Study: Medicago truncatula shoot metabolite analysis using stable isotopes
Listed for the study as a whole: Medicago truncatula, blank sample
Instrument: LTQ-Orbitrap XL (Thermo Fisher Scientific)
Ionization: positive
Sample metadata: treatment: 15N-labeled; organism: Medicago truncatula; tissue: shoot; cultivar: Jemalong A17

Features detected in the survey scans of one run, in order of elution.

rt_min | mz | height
22.27 | 708.254 | 1.2e5
22.31 | 549.125 | 5.1e5
22.31 | 318.192 | 1.7e5
22.31 | 452.214 | 1.5e5
22.34 | 329.160 | 4.0e5
22.34 | 624.287 | 3.0e5
22.34 | 445.171 | 1.6e5
22.34 | 347.171 | 1.4e5
22.34 | 462.198 | 1.2e5
22.38 | 408.187 | 4.3e5
22.38 | 355.139 | 2.4e5
22.38 | 413.143 | 2.2e5
22.38 | 418.172 | 2.0e5
22.42 | 621.238 | 3.3e5
22.42 | 471.135 | 2.4e5
22.42 | 319.105 | 2.2e5
22.42 | 546.209 | 2.2e5
22.42 | 339.093 | 1.9e5
22.42 | 549.200 | 1.6e5
22.42 | 644.314 | 1.3e5
22.42 | 233.186 | 1.2e5
22.42 | 698.288 | 1.1e5
22.46 | 475.218 | 4.7e5
22.46 | 457.208 | 3.8e5
22.46 | 497.200 | 2.9e5
22.46 | 520.276 | 1.5e5
22.49 | 271.102 | 4.6e5
22.49 | 548.308 | 4.4e5
22.49 | 516.229 | 2.0e5
22.49 | 371.207 | 1.8e5
22.49 | 538.229 | 1.6e5
22.49 | 857.418 | 1.1e5
22.53 | 471.177 | 2.1e5
22.53 | 469.182 | 1.3e5
22.53 | 488.203 | 1.2e5
22.56 | 477.189 | 4.8e5
22.56 | 315.136 | 3.8e5
22.56 | 522.247 | 2.2e5
22.56 | 147.138 | 1.6e5
22.56 | 499.171 | 1.5e5
